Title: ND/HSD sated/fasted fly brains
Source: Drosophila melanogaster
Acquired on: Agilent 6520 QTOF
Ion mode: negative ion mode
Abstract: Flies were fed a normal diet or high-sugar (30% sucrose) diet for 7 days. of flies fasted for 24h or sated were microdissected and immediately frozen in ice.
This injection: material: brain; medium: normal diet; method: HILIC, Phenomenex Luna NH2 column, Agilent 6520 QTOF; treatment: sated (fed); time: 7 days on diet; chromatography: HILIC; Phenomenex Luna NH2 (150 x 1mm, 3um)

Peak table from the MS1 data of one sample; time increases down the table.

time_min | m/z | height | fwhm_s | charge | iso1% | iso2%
12.43 | 230.918 | 1.2e3 | 22 | - | - | -
12.43 | 164.975 | 1.0e3 | 21 | - | - | -
12.43 | 358.947 | 9.4e2 | 4 | - | - | -
12.45 | 1041.048 | 1.6e3 | 7 | - | - | -
12.45 | 996.018 | 1.5e3 | 10 | - | - | -
12.45 | 127.001 | 8.9e2 | 34 | - | - | -
12.45 | 450.818 | 7.8e2 | 5 | - | - | -
12.46 | 280.971 | 1.7e3 | 28 | - | - | -
12.46 | 238.891 | 1.1e3 | 12 | - | - | -
12.46 | 412.818 | 9.8e2 | 18 | - | - | -
12.46 | 224.934 | 8.5e2 | 12 | - | - | -
12.48 | 204.970 | 2.6e3 | 69 | - | - | -
12.48 | 280.899 | 9.7e2 | 9 | - | - | -
12.50 | 180.930 | 1.7e3 | 18 | - | - | -
12.50 | 334.895 | 1.1e3 | 21 | - | - | -
12.50 | 174.949 | 8.7e2 | 14 | - | - | -
12.51 | 156.955 | 1.2e3 | 11 | - | - | -
12.51 | 329.984 | 1.2e3 | 7 | - | - | -
12.51 | 411.893 | 8.6e2 | 7 | - | - | -
12.53 | 265.936 | 1.4e3 | 12 | - | - | -
12.53 | 267.929 | 9.3e2 | 8 | - | - | -
12.53 | 249.034 | 7.9e2 | 14 | - | - | -
12.53 | 371.975 | 7.3e2 | 21 | - | - | -
12.55 | 371.902 | 1.0e3 | 11 | - | - | -
12.55 | 315.937 | 9.0e2 | 25 | - | - | -
12.56 | 337.985 | 1.3e3 | 6 | - | - | -
12.58 | 353.937 | 1.6e3 | 23 | - | - | -
12.58 | 419.906 | 1.1e3 | 16 | - | - | -
12.58 | 249.968 | 1.1e3 | 21 | - | - | -
12.58 | 305.935 | 1.1e3 | 8 | - | - | -
12.58 | 459.896 | 9.4e2 | 21 | - | - | -
12.58 | 208.069 | 7.5e2 | 14 | - | - | -
12.58 | 418.956 | 7.4e2 | 5 | - | - | -
12.60 | 186.994 | 1.1e3 | 7 | - | - | -
12.60 | 394.975 | 9.8e2 | 12 | - | - | -
12.60 | 116.071 | 8.5e2 | 28 | - | - | -
12.60 | 544.911 | 7.4e2 | 12 | - | - | -
12.61 | 380.981 | 2.7e3 | 16 | 1 | 18 | 39
12.61 | 329.981 | 1.3e3 | 8 | - | - | -
12.61 | 419.985 | 1.1e3 | 19 | - | - | -
12.61 | 526.939 | 9.5e2 | 15 | - | - | -
12.61 | 398.007 | 8.5e2 | 16 | - | - | -
12.63 | 486.947 | 1.4e3 | 15 | - | - | -
12.63 | 377.974 | 9.2e2 | 18 | - | - | -
12.63 | 416.958 | 9.2e2 | 11 | - | - | -
12.63 | 384.043 | 7.3e2 | 8 | - | - | -
12.63 | 129.140 | 7.2e2 | 19 | - | - | -
12.65 | 361.061 | 2.6e3 | 11 | 1 | 22 | -
12.65 | 374.044 | 2.5e3 | 15 | - | - | -
12.65 | 488.040 | 2.0e3 | 10 | - | - | -
12.65 | 247.978 | 2.0e3 | 14 | - | - | -
12.65 | 396.026 | 1.5e3 | 21 | - | - | -
12.65 | 490.032 | 1.4e3 | 9 | - | - | -
12.65 | 324.011 | 1.4e3 | 11 | - | - | -
12.65 | 405.023 | 1.4e3 | 15 | - | - | -
12.65 | 512.013 | 1.0e3 | 7 | - | - | -
12.65 | 502.929 | 7.9e2 | 8 | - | - | -
12.65 | 440.982 | 7.6e2 | 9 | - | - | -
12.66 | 339.008 | 2.6e3 | 12 | - | - | -
12.66 | 603.090 | 2.3e3 | 9 | 1 | 24 | -
12.66 | 581.107 | 2.0e3 | 7 | - | - | -
12.66 | 257.074 | 1.6e3 | 10 | - | - | -
12.66 | 468.982 | 1.6e3 | 9 | - | - | -
12.66 | 396.022 | 1.6e3 | 17 | - | - | -
12.66 | 510.022 | 1.5e3 | 12 | - | - | -
12.66 | 360.994 | 1.4e3 | 16 | - | - | -
12.66 | 396.966 | 1.0e3 | 12 | - | - | -
12.66 | 378.987 | 1.0e3 | 10 | - | - | -
12.66 | 397.027 | 9.1e2 | 10 | - | - | -
12.66 | 465.044 | 8.2e2 | 11 | - | - | -
12.66 | 593.996 | 7.8e2 | 5 | - | - | -
12.66 | 475.040 | 7.2e2 | 6 | - | - | -
12.66 | 374.974 | 7.2e2 | 5 | - | - | -
12.68 | 295.033 | 2.0e3 | 13 | - | - | -
12.68 | 420.977 | 1.5e3 | 18 | - | - | -
12.68 | 115.076 | 1.2e3 | 44 | - | - | -
12.68 | 327.067 | 1.1e3 | 22 | - | - | -
12.68 | 532.004 | 1.0e3 | 12 | - | - | -
12.68 | 601.994 | 9.3e2 | 13 | - | - | -
12.68 | 480.009 | 9.1e2 | 17 | - | - | -
12.68 | 446.052 | 9.1e2 | 6 | - | - | -
12.68 | 456.039 | 7.7e2 | 6 | - | - | -
12.70 | 267.987 | 2.2e3 | 21 | - | - | -
12.70 | 354.013 | 1.9e3 | 22 | - | - | -
12.70 | 1041.036 | 1.8e3 | 7 | - | - | -
12.70 | 328.007 | 1.2e3 | 16 | - | - | -
12.70 | 625.071 | 1.1e3 | 9 | - | - | -
12.70 | 418.086 | 8.9e2 | 17 | - | - | -
12.70 | 193.052 | 8.3e2 | 40 | - | - | -
12.71 | 496.028 | 2.1e3 | 13 | - | - | -
12.71 | 289.975 | 1.3e3 | 22 | - | - | -
12.71 | 534.952 | 1.2e3 | 15 | - | - | -
12.71 | 468.038 | 9.4e2 | 12 | - | - | -
12.71 | 580.013 | 9.3e2 | 9 | - | - | -
12.73 | 272.011 | 2.3e3 | 20 | 1 | 24 | -
12.73 | 337.989 | 1.7e3 | 11 | - | - | -
12.75 | 165.992 | 1.8e3 | 21 | - | - | -
12.75 | 444.969 | 1.0e3 | 12 | - | - | -
12.76 | 183.005 | 9.0e2 | 30 | - | - | -
12.76 | 345.959 | 8.2e2 | 24 | - | - | -
12.78 | 361.947 | 2.9e3 | 24 | - | - | -
12.78 | 271.955 | 1.6e3 | 21 | - | - | -
12.78 | 468.973 | 1.2e3 | 6 | - | - | -
12.78 | 141.124 | 1.1e3 | 41 | - | - | -
12.78 | 417.911 | 8.5e2 | 26 | - | - | -
12.80 | 401.936 | 1.3e3 | 28 | - | - | -
12.80 | 311.948 | 1.0e3 | 21 | - | - | -
12.80 | 467.912 | 9.5e2 | 19 | - | - | -
12.80 | 358.942 | 9.0e2 | 25 | - | - | -
12.80 | 379.974 | 8.8e2 | 23 | - | - | -
12.81 | 302.001 | 2.3e3 | 9 | - | - | -
12.81 | 401.940 | 1.4e3 | 15 | - | - | -
12.81 | 368.972 | 1.4e3 | 26 | - | - | -
12.81 | 244.907 | 8.9e2 | 8 | - | - | -
12.81 | 377.917 | 8.7e2 | 25 | - | - | -
12.81 | 185.021 | 8.5e2 | 17 | - | - | -
12.81 | 340.991 | 8.4e2 | 18 | - | - | -
12.81 | 121.029 | 8.1e2 | 26 | - | - | -
12.83 | 152.937 | 1.4e3 | 49 | - | - | -
12.83 | 410.987 | 1.2e3 | 19 | - | - | -
12.85 | 308.100 | 1.1e3 | 15 | - | - | -
12.85 | 156.984 | 8.9e2 | 8 | - | - | -
12.88 | 276.942 | 1.7e3 | 45 | - | - | -
12.88 | 238.958 | 9.0e2 | 20 | - | - | -
12.90 | 336.907 | 9.2e2 | 16 | - | - | -
12.91 | 344.957 | 9.1e2 | 24 | - | - | -
12.91 | 285.099 | 8.6e2 | 28 | - | - | -
12.93 | 214.935 | 8.3e2 | 10 | - | - | -
12.95 | 247.040 | 1.5e3 | 6 | - | - | -
12.96 | 230.924 | 1.2e3 | 50 | - | - | -
12.96 | 222.932 | 1.2e3 | 23 | - | - | -
12.96 | 434.860 | 8.7e2 | 14 | - | - | -
12.96 | 167.043 | 8.3e2 | 28 | - | - | -
12.96 | 344.866 | 7.6e2 | 16 | - | - | -
12.98 | 400.866 | 1.7e3 | 21 | - | - | -
12.98 | 244.906 | 1.1e3 | 48 | - | - | -
12.98 | 216.922 | 7.2e2 | 57 | - | - | -
13.00 | 286.904 | 1.4e3 | 22 | - | - | -
13.00 | 310.930 | 1.0e3 | 14 | - | - | -
13.00 | 99.006 | 8.3e2 | 21 | - | - | -
13.01 | 328.984 | 2.1e3 | 11 | - | - | -
13.03 | 334.895 | 1.6e3 | 32 | - | - | -
13.03 | 222.928 | 1.1e3 | 27 | - | - | -
13.03 | 129.089 | 9.0e2 | 25 | - | - | -
13.03 | 336.900 | 8.0e2 | 10 | - | - | -
13.03 | 1034.987 | 7.2e2 | 30 | - | - | -
13.05 | 352.863 | 1.4e3 | 21 | - | - | -
13.05 | 350.868 | 1.2e3 | 37 | - | - | -
13.05 | 416.842 | 9.3e2 | 34 | - | - | -
13.05 | 983.995 | 7.3e2 | 48 | - | - | -
13.06 | 228.931 | 2.8e3 | 34 | - | - | -
13.06 | 143.107 | 1.3e3 | 131 | - | - | -
13.06 | 258.986 | 1.2e3 | 19 | - | - | -
13.06 | 280.967 | 1.2e3 | 7 | - | - | -
13.06 | 164.967 | 1.0e3 | 15 | - | - | -
13.06 | 140.939 | 8.0e2 | 31 | - | - | -
13.08 | 310.880 | 1.8e3 | 26 | - | - | -
13.08 | 213.014 | 9.4e2 | 34 | - | - | -
13.08 | 233.041 | 8.4e2 | 8 | - | - | -
13.10 | 270.937 | 1.5e3 | 18 | - | - | -
13.10 | 124.963 | 8.9e2 | 35 | - | - | -
13.10 | 238.898 | 7.9e2 | 10 | - | - | -
13.13 | 122.967 | 2.4e3 | 66 | - | - | -
13.13 | 288.901 | 8.1e2 | 17 | - | - | -
13.15 | 257.046 | 8.2e2 | 22 | - | - | -
13.15 | 233.046 | 7.8e2 | 6 | - | - | -
13.16 | 254.959 | 2.7e3 | 37 | - | - | -
13.16 | 204.913 | 2.3e3 | 75 | - | - | -
13.16 | 255.230 | 2.0e3 | 12 | - | - | -
13.16 | 134.972 | 1.4e3 | 71 | - | - | -
13.16 | 235.181 | 8.2e2 | 40 | - | - | -
13.16 | 691.977 | 7.2e2 | 41 | - | - | -
13.18 | 156.953 | 2.4e3 | 74 | - | - | -
13.18 | 217.003 | 9.0e2 | 20 | - | - | -
13.20 | 255.977 | 1.2e3 | 10 | - | - | -
13.20 | 178.982 | 7.5e2 | 48 | - | - | -
13.21 | 336.907 | 9.1e2 | 4 | - | - | -
13.23 | 310.885 | 1.1e3 | 9 | - | - | -
13.23 | 285.098 | 7.4e2 | 34 | - | - | -
13.25 | 155.062 | 1.5e3 | 43 | - | - | -
13.25 | 328.987 | 1.2e3 | 10 | - | - | -
13.25 | 285.102 | 9.7e2 | 6 | - | - | -
13.25 | 238.902 | 8.2e2 | 34 | - | - | -
13.25 | 258.924 | 7.4e2 | 20 | - | - | -
13.26 | 286.909 | 1.5e3 | 15 | - | - | -
13.26 | 158.950 | 9.5e2 | 29 | - | - | -
13.26 | 164.970 | 8.5e2 | 11 | - | - | -
13.30 | 130.087 | 9.7e2 | 10 | - | - | -
13.30 | 114.056 | 9.0e2 | 69 | - | - | -
13.30 | 214.931 | 8.8e2 | 6 | - | - | -
13.33 | 180.944 | 1.1e3 | 6 | - | - | -
13.33 | 258.920 | 1.0e3 | 7 | - | - | -
13.33 | 210.917 | 8.9e2 | 20 | - | - | -
13.33 | 359.008 | 7.6e2 | 24 | - | - | -
13.33 | 208.070 | 7.5e2 | 45 | - | - | -
13.35 | 341.037 | 1.0e3 | 8 | - | - | -
13.35 | 193.065 | 7.3e2 | 7 | - | - | -
13.36 | 94.981 | 1.6e3 | 137 | - | - | -
13.36 | 254.906 | 1.0e3 | 16 | - | - | -
13.36 | 253.038 | 8.9e2 | 7 | - | - | -
13.36 | 193.059 | 7.4e2 | 12 | - | - | -
13.38 | 317.026 | 8.9e2 | 11 | - | - | -
13.40 | 227.203 | 7.3e2 | 9 | - | - | -
13.43 | 301.051 | 2.3e3 | 38 | - | - | -
13.43 | 270.933 | 1.0e3 | 6 | - | - | -
13.43 | 217.004 | 8.9e2 | 9 | - | - | -
13.45 | 328.045 | 2.5e3 | 19 | - | - | -
13.45 | 277.088 | 1.4e3 | 41 | - | - | -
13.45 | 310.886 | 1.2e3 | 5 | - | - | -
13.46 | 176.928 | 1.5e3 | 80 | - | - | -
13.46 | 196.086 | 1.2e3 | 9 | - | - | -
13.46 | 391.181 | 1.1e3 | 41 | - | - | -
13.46 | 258.925 | 8.7e2 | 8 | - | - | -
13.48 | 98.952 | 1.9e3 | 61 | - | - | -
13.48 | 156.989 | 1.0e3 | 6 | - | - | -
13.48 | 210.917 | 9.6e2 | 11 | - | - | -
13.48 | 215.035 | 8.5e2 | 26 | - | - | -
13.48 | 246.900 | 7.6e2 | 18 | - | - | -
13.50 | 132.085 | 1.1e3 | 41 | - | - | -
13.50 | 253.039 | 1.1e3 | 7 | - | - | -
13.50 | 193.061 | 1.0e3 | 8 | - | - | -
13.50 | 341.041 | 1.0e3 | 29 | - | - | -
13.51 | 235.078 | 1.9e3 | 27 | - | - | -
13.51 | 357.014 | 9.4e2 | 30 | - | - | -
13.53 | 158.949 | 8.4e2 | 9 | - | - | -
13.55 | 173.223 | 1.0e3 | 19 | - | - | -
13.55 | 214.932 | 9.6e2 | 11 | - | - | -
13.55 | 336.902 | 8.6e2 | 22 | - | - | -
13.56 | 233.051 | 1.5e3 | 29 | - | - | -
13.58 | 407.013 | 9.7e2 | 34 | - | - | -
13.58 | 118.051 | 8.6e2 | 56 | - | - | -
13.58 | 385.172 | 7.3e2 | 9 | - | - | -
13.60 | 217.005 | 1.1e3 | 13 | - | - | -
13.60 | 237.078 | 7.7e2 | 17 | - | - | -
13.60 | 422.991 | 7.3e2 | 26 | - | - | -
13.61 | 369.196 | 2.0e3 | 49 | - | - | -
13.61 | 196.084 | 1.3e3 | 28 | - | - | -
13.61 | 253.036 | 9.8e2 | 8 | - | - | -
13.63 | 231.062 | 2.1e3 | 49 | - | - | -
13.63 | 247.040 | 1.8e3 | 89 | - | - | -
13.63 | 205.082 | 1.6e3 | 20 | - | - | -
13.65 | 135.030 | 2.4e3 | 35 | - | - | -
13.65 | 369.198 | 2.3e3 | 28 | - | - | -
13.65 | 235.080 | 1.8e3 | 28 | - | - | -
13.65 | 233.056 | 1.3e3 | 7 | - | - | -
13.65 | 249.032 | 8.6e2 | 11 | - | - | -
13.65 | 347.215 | 8.3e2 | 31 | - | - | -
13.70 | 310.891 | 9.0e2 | 26 | - | - | -
13.71 | 233.924 | 9.2e2 | 32 | - | - | -
13.73 | 385.174 | 7.9e2 | 36 | - | - | -
13.75 | 156.076 | 1.7e3 | 41 | - | - | -
13.75 | 214.934 | 1.2e3 | 16 | - | - | -
13.75 | 173.224 | 1.1e3 | 63 | - | - | -
13.75 | 324.128 | 9.7e2 | 18 | - | - | -
13.75 | 232.091 | 8.9e2 | 23 | - | - | -
13.75 | 152.939 | 8.4e2 | 29 | - | - | -
13.75 | 208.934 | 8.1e2 | 34 | - | - | -
13.75 | 235.181 | 7.6e2 | 25 | - | - | -
13.75 | 208.070 | 7.4e2 | 9 | - | - | -
13.76 | 192.954 | 8.4e2 | 28 | - | - | -
13.78 | 302.146 | 1.9e3 | 18 | - | - | -
13.78 | 251.052 | 9.9e2 | 51 | - | - | -
13.78 | 227.201 | 9.2e2 | 42 | - | - | -
13.80 | 286.910 | 1.5e3 | 30 | - | - | -
13.80 | 132.936 | 1.4e3 | 28 | - | - | -
13.80 | 234.919 | 9.0e2 | 22 | - | - | -
13.80 | 215.033 | 8.7e2 | 17 | - | - | -
13.81 | 317.024 | 1.4e3 | 59 | - | - | -
13.81 | 193.056 | 8.9e2 | 13 | - | - | -
13.81 | 294.895 | 8.8e2 | 11 | - | - | -
13.81 | 121.029 | 7.8e2 | 28 | - | - | -
13.81 | 233.922 | 7.7e2 | 9 | - | - | -
13.85 | 120.040 | 9.1e2 | 11 | - | - | -
13.85 | 271.082 | 8.8e2 | 55 | - | - | -
13.86 | 194.034 | 7.8e2 | 22 | - | - | -
13.88 | 253.040 | 1.1e3 | 16 | - | - | -
13.88 | 314.924 | 7.3e2 | 10 | - | - | -
13.90 | 285.104 | 8.7e2 | 7 | - | - | -
13.90 | 225.098 | 8.4e2 | 16 | - | - | -
13.90 | 691.972 | 7.9e2 | 20 | - | - | -
13.90 | 288.908 | 7.8e2 | 22 | - | - | -
13.93 | 208.068 | 7.3e2 | 16 | - | - | -
13.96 | 217.004 | 1.0e3 | 17 | - | - | -
13.98 | 270.932 | 8.1e2 | 11 | - | - | -
14.00 | 165.038 | 8.9e2 | 31 | - | - | -
14.01 | 191.063 | 1.0e3 | 20 | - | - | -
14.01 | 992.999 | 1.0e3 | 17 | 2 | 105 | -
14.01 | 291.086 | 8.7e2 | 27 | - | - | -
14.01 | 200.056 | 7.3e2 | 9 | - | - | -
14.03 | 211.061 | 2.5e3 | 65 | - | - | -
14.03 | 249.032 | 7.8e2 | 7 | - | - | -
14.10 | 196.082 | 8.2e2 | 22 | - | - | -
14.11 | 989.977 | 1.3e3 | 12 | 2 | 83 | -
14.11 | 352.863 | 8.1e2 | 35 | - | - | -
14.16 | 156.949 | 1.7e3 | 31 | - | - | -
14.18 | 196.088 | 8.3e2 | 7 | - | - | -
14.18 | 249.035 | 7.7e2 | 12 | - | - | -
14.20 | 310.894 | 1.0e3 | 17 | - | - | -
14.21 | 280.103 | 1.2e3 | 18 | - | - | -
14.21 | 132.085 | 9.9e2 | 33 | - | - | -
14.21 | 194.035 | 8.1e2 | 32 | - | - | -
14.21 | 691.974 | 7.3e2 | 34 | - | - | -
14.23 | 198.963 | 8.2e2 | 32 | - | - | -
14.23 | 238.901 | 7.6e2 | 8 | - | - | -
14.25 | 155.947 | 1.7e3 | 132 | - | - | -
14.25 | 143.106 | 1.1e3 | 11 | - | - | -
14.25 | 199.168 | 8.4e2 | 9 | - | - | -
14.26 | 210.917 | 1.7e3 | 41 | - | - | -
14.26 | 249.030 | 8.7e2 | 12 | - | - | -
14.26 | 215.036 | 8.3e2 | 10 | - | - | -
14.28 | 214.921 | 9.1e2 | 7 | - | - | -
14.28 | 983.971 | 7.8e2 | 11 | 1 | 47 | -
14.31 | 255.232 | 2.1e3 | 121 | - | - | -
14.31 | 966.475 | 1.8e3 | 14 | - | - | -
14.31 | 975.956 | 1.1e3 | 11 | 2 | 84 | -
14.31 | 231.060 | 1.1e3 | 6 | - | - | -
14.31 | 121.027 | 7.5e2 | 7 | - | - | -
14.33 | 208.935 | 1.2e3 | 13 | - | - | -
14.33 | 975.966 | 1.1e3 | 13 | 2 | 85 | -
14.33 | 217.009 | 1.1e3 | 18 | - | - | -
14.35 | 286.911 | 1.8e3 | 58 | - | - | -
14.35 | 1000.930 | 1.4e3 | 25 | - | - | -
14.35 | 1002.923 | 1.1e3 | 80 | - | - | -
14.35 | 967.999 | 9.5e2 | 20 | - | - | -
14.36 | 283.266 | 1.1e3 | 25 | - | - | -
14.36 | 310.898 | 1.0e3 | 35 | - | - | -
14.36 | 336.899 | 1.0e3 | 60 | - | - | -
14.36 | 241.093 | 9.5e2 | 12 | - | - | -
14.36 | 220.886 | 8.4e2 | 37 | - | - | -
14.38 | 138.942 | 1.7e3 | 117 | - | - | -
14.38 | 208.934 | 1.3e3 | 25 | - | - | -
14.38 | 231.063 | 1.2e3 | 22 | - | - | -
14.40 | 254.959 | 2.3e3 | 46 | - | - | -
14.40 | 115.076 | 7.9e2 | 22 | - | - | -
14.41 | 174.956 | 2.4e3 | 79 | - | - | -
14.41 | 204.912 | 1.5e3 | 41 | - | - | -
14.41 | 196.054 | 1.1e3 | 11 | - | - | -
14.43 | 194.940 | 2.3e3 | 51 | - | - | -
14.43 | 285.099 | 8.6e2 | 57 | - | - | -
14.43 | 270.928 | 7.8e2 | 8 | - | - | -
14.45 | 234.922 | 1.2e3 | 52 | - | - | -
14.45 | 288.908 | 9.4e2 | 39 | - | - | -
14.46 | 156.077 | 1.3e3 | 38 | - | - | -
14.46 | 212.911 | 8.3e2 | 13 | - | - | -
14.46 | 973.973 | 7.3e2 | 13 | 2 | 62 | -
14.48 | 950.956 | 1.8e3 | 12 | 2 | 72 | -
14.48 | 266.088 | 1.1e3 | 13 | - | - | -
14.50 | 292.894 | 1.8e3 | 51 | - | - | -
14.50 | 951.451 | 1.4e3 | 11 | 1 | 33 | -
14.51 | 950.950 | 1.7e3 | 16 | 2 | 76 | -
14.51 | 233.923 | 1.3e3 | 52 | - | - | -
14.51 | 233.046 | 9.6e2 | 6 | - | - | -
14.51 | 251.053 | 8.7e2 | 16 | - | - | -
14.51 | 209.068 | 7.7e2 | 17 | - | - | -
14.55 | 211.061 | 2.1e3 | 69 | - | - | -
14.55 | 304.034 | 1.4e3 | 13 | - | - | -
14.55 | 951.959 | 1.2e3 | 16 | - | - | -
14.56 | 155.061 | 7.3e2 | 31 | - | - | -
14.58 | 194.032 | 8.2e2 | 11 | - | - | -
14.58 | 357.101 | 7.6e2 | 13 | - | - | -
14.60 | 176.046 | 1.6e3 | 67 | - | - | -
14.61 | 156.946 | 1.7e3 | 19 | - | - | -
14.61 | 270.932 | 8.0e2 | 17 | - | - | -
14.65 | 227.202 | 7.4e2 | 26 | - | - | -
14.66 | 325.014 | 7.7e2 | 19 | - | - | -
14.68 | 203.059 | 9.0e2 | 13 | - | - | -
14.68 | 691.978 | 8.1e2 | 34 | - | - | -
14.68 | 285.100 | 7.3e2 | 14 | - | - | -
14.70 | 220.887 | 9.1e2 | 19 | - | - | -
14.70 | 285.048 | 8.4e2 | 16 | - | - | -
14.71 | 251.057 | 7.2e2 | 9 | - | - | -
14.73 | 255.104 | 8.5e2 | 11 | - | - | -
14.76 | 305.022 | 1.1e3 | 22 | - | - | -
14.80 | 247.043 | 1.6e3 | 17 | - | - | -
14.80 | 292.893 | 1.4e3 | 52 | - | - | -
14.81 | 227.101 | 2.6e3 | 15 | - | - | -
14.81 | 341.189 | 1.2e3 | 19 | - | - | -
14.81 | 208.070 | 9.8e2 | 27 | - | - | -
14.81 | 235.180 | 8.4e2 | 60 | - | - | -
14.83 | 167.080 | 2.7e3 | 46 | - | - | -
14.83 | 234.924 | 1.5e3 | 8 | - | - | -
14.83 | 285.049 | 9.9e2 | 8 | - | - | -
14.83 | 341.042 | 8.7e2 | 36 | - | - | -
14.83 | 270.930 | 7.8e2 | 14 | - | - | -
14.85 | 217.006 | 8.9e2 | 21 | - | - | -
14.85 | 233.051 | 7.4e2 | 16 | - | - | -
14.86 | 203.059 | 1.6e3 | 17 | - | - | -
14.86 | 357.019 | 1.1e3 | 17 | - | - | -
14.86 | 251.061 | 1.0e3 | 26 | - | - | -
14.88 | 249.031 | 9.4e2 | 18 | - | - | -
14.88 | 691.969 | 8.0e2 | 7 | - | - | -
14.90 | 227.101 | 2.5e3 | 12 | 1 | 18 | -
14.91 | 329.157 | 1.2e3 | 13 | - | - | -
14.95 | 357.168 | 2.0e3 | 58 | 1 | 32 | -
14.95 | 313.186 | 1.8e3 | 51 | - | - | -
14.95 | 203.058 | 1.4e3 | 39 | - | - | -
14.96 | 319.063 | 2.3e3 | 47 | - | - | -
14.96 | 254.959 | 1.0e3 | 31 | - | - | -
15.00 | 263.068 | 2.3e3 | 46 | - | - | -
15.01 | 219.032 | 8.0e2 | 31 | - | - | -
